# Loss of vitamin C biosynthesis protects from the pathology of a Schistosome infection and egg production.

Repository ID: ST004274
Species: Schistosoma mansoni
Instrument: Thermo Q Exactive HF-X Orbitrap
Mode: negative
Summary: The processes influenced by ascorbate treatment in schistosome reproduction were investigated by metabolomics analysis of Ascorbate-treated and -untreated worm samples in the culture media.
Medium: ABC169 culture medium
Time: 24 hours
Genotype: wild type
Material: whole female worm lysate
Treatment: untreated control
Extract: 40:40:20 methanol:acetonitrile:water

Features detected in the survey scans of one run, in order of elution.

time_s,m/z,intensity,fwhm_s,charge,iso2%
182,172.958,2.9e6,36,-,-
182,167.020,3.4e5,35,-,-
182,218.052,3.3e5,24,-,-
182,109.942,3.1e5,27,-,-
182,289.069,2.9e5,22,-,-
182,151.040,2.6e5,7,-,-
182,180.016,2.6e5,33,-,-
182,252.800,2.6e5,9,-,-
182,103.957,2.4e5,18,-,-
182,347.137,2.3e5,23,-,-
182,174.955,2.2e5,32,-,-
182,246.057,2.0e5,42,-,-
182,168.050,1.9e5,15,-,-
182,244.965,1.8e5,23,-,-
182,864.575,1.8e5,16,-,-
182,243.124,1.8e5,7,-,-
183,95.980,8.5e5,39,-,-
183,96.977,5.4e5,8,-,-
183,72.993,3.4e5,35,-,-
183,236.096,2.1e5,28,-,-
183,892.608,1.6e5,17,-,-
183,194.046,1.4e5,16,-,-
184,135.074,3.1e6,15,-,-
184,154.947,9.3e5,20,-,-
184,232.925,3.9e5,27,-,-
184,766.539,2.7e5,28,-,-
184,167.058,2.5e5,39,-,-
184,232.979,2.3e5,24,-,-
184,535.123,2.2e5,17,-,-
184,158.082,1.4e5,6,-,-
184,112.040,1.3e5,7,-,-
184,858.523,1.1e5,7,-,-
186,270.102,1.9e6,45,-,-
186,135.036,5.7e5,27,-,-
186,173.957,3.3e5,26,-,-
186,180.067,3.2e5,14,-,-
186,191.010,2.1e5,9,-,-
186,232.036,1.8e5,20,-,-
186,135.459,1.6e5,11,-,-
187,121.031,2.6e6,36,-,-
187,135.042,2.0e6,12,-,-
187,346.133,9.4e5,22,-,-
187,189.040,4.7e5,20,-,-
187,196.065,4.1e5,37,-,-
187,169.098,4.1e5,37,-,-
187,178.072,3.6e5,44,-,-
187,212.060,3.4e5,25,-,-
187,136.991,3.0e5,32,-,-
187,199.072,2.8e5,23,-,-
187,79.957,2.5e5,17,-,-
187,208.958,2.4e5,20,-,-
187,241.145,2.2e5,16,-,-
187,239.140,1.6e5,18,-,-
187,130.957,1.5e5,22,-,-
188,135.075,2.4e6,19,-,-
188,135.048,2.1e6,12,-,-
188,175.038,6.8e5,23,-,-
188,135.055,5.9e5,16,-,-
188,242.075,5.4e5,18,-,-
188,156.001,5.4e5,32,-,-
188,248.071,3.3e5,17,-,-
188,173.093,3.1e5,22,-,-
188,132.868,2.3e5,24,-,-
188,353.624,2.1e5,12,-,-
188,326.197,2.0e5,11,-,-
188,196.011,1.9e5,17,-,-
188,209.046,1.9e5,33,-,-
188,308.187,1.8e5,19,-,-
188,179.071,1.7e5,9,-,-
188,154.966,1.4e5,10,-,-
189,252.124,9.6e5,26,1,-
189,217.119,6.1e5,33,-,-
189,94.963,3.5e5,24,-,-
189,248.587,3.1e5,19,-,-
189,614.246,2.8e5,23,-,-
189,132.038,2.6e5,17,-,-
189,163.040,2.3e5,22,-,-
189,213.186,2.3e5,60,-,-
189,844.607,2.1e5,10,-,-
189,325.311,2.0e5,12,-,-
189,459.327,1.8e5,18,-,-
189,138.020,1.8e5,52,-,-
190,217.048,2.5e6,28,-,-
190,218.103,2.2e6,41,-,-
190,293.080,2.2e6,20,1,-
190,231.033,1.8e6,25,-,-
190,391.005,1.2e6,18,-,-
190,353.035,8.8e5,7,-,-
190,352.926,7.8e5,7,-,-
190,229.156,5.4e5,23,-,-
190,139.938,5.4e5,33,-,-
190,309.054,4.8e5,17,-,-
190,233.022,4.4e5,24,-,-
190,248.008,4.4e5,27,-,-
190,199.038,3.6e5,34,-,-
190,142.957,3.3e5,16,-,-
190,225.088,3.2e5,11,-,-
190,254.582,3.2e5,15,-,-
190,185.028,2.7e5,17,-,-
190,240.161,2.7e5,22,-,-
190,135.974,2.6e5,20,-,-
190,819.595,2.5e5,24,-,-
190,356.056,2.4e5,10,-,-
190,244.130,2.0e5,16,-,-
190,225.008,1.4e5,10,-,-
191,147.066,7.3e5,42,-,-
191,156.998,3.3e5,16,-,-
191,156.005,2.9e5,32,-,-
191,94.998,2.6e5,18,-,-
191,77.970,2.1e5,11,-,-
191,478.294,2.1e5,12,-,-
191,866.591,1.9e5,24,-,-
191,105.019,1.7e5,7,-,-
191,208.065,1.2e5,10,-,-
192,99.045,2.0e6,11,-,-
192,135.041,1.3e6,14,-,-
192,564.136,6.9e5,14,-,-
192,129.039,3.5e5,20,-,-
192,116.035,3.0e5,28,-,-
192,114.020,3.0e5,53,-,-
192,274.120,3.0e5,20,-,-
192,471.131,2.9e5,19,-,-
192,136.078,2.6e5,19,-,-
192,214.145,2.5e5,10,-,-
192,271.105,2.4e5,33,-,-
192,352.041,2.3e5,12,-,-
192,127.897,2.0e5,18,-,-
192,250.076,1.9e5,8,-,-
192,123.056,1.6e5,15,-,-
192,130.931,1.4e5,10,-,-
192,499.163,1.3e5,12,-,-
192,228.205,1.3e5,9,-,-
193,135.017,2.3e6,7,-,-
193,242.070,1.2e6,15,2,-
193,96.970,6.9e5,41,-,-
193,352.065,5.9e5,19,-,-
193,225.405,5.1e5,25,-,-
193,483.151,4.3e5,22,-,-
193,189.113,2.7e5,9,-,-
193,248.009,2.7e5,7,-,-
193,596.255,2.5e5,18,-,-
193,94.998,2.4e5,15,-,-
193,144.992,2.1e5,66,-,-
193,124.993,2.0e5,12,-,-
193,77.830,1.7e5,22,-,-
193,354.176,1.7e5,11,-,-
193,77.876,1.3e5,12,-,-
195,210.088,6.9e5,23,-,-
195,96.977,5.6e5,16,-,-
195,132.923,3.8e5,22,-,-
195,112.023,3.7e5,15,-,-
195,598.308,3.6e5,14,-,-
195,626.339,3.5e5,17,-,-
195,457.236,2.2e5,32,-,-
195,283.192,2.2e5,28,-,-
195,457.034,1.8e5,11,-,-
195,201.113,1.7e5,25,-,-
195,622.306,1.3e5,15,-,-
195,483.251,1.2e5,14,-,-
195,287.090,1.2e5,12,-,-
196,375.031,3.2e6,17,1,-
196,204.030,4.4e5,40,-,-
196,729.087,4.3e5,10,1,-
196,161.082,2.7e5,41,-,-
196,411.008,2.6e5,15,-,-
196,599.047,2.5e5,14,-,-
196,599.345,2.2e5,14,-,-
196,841.579,2.2e5,43,-,-
196,139.040,1.6e5,26,-,-
196,77.887,1.3e5,12,-,-
197,234.064,2.1e6,14,2,-
197,619.289,1.5e6,16,1,-
197,353.169,7.8e5,15,-,-
197,353.037,7.3e5,16,-,-
197,254.080,6.2e5,23,-,-
197,623.320,5.1e5,14,1,-
197,508.304,4.6e5,16,-,-
197,160.061,4.0e5,35,-,-
197,647.320,3.3e5,12,-,-
197,88.263,3.3e5,15,-,-
197,599.590,2.7e5,11,-,-
197,565.140,2.5e5,14,-,-
197,102.020,2.3e5,53,-,-
197,235.062,2.1e5,16,-,-
197,88.264,1.8e5,16,-,-
197,435.052,1.7e5,18,-,-
197,229.039,1.3e5,17,-,-
198,124.991,2.8e6,16,-,-
198,247.072,2.3e6,15,2,-
198,597.304,1.1e6,19,-,-
198,470.128,1.0e6,15,-,-
198,353.174,8.9e5,11,-,-
198,625.336,8.8e5,16,-,-
198,168.999,6.2e5,20,-,-
198,240.065,6.0e5,11,-,-
198,83.050,4.7e5,12,-,-
198,621.303,4.0e5,14,-,-
198,681.323,3.9e5,16,-,-
198,186.056,3.8e5,14,-,-
198,160.040,3.5e5,12,-,-
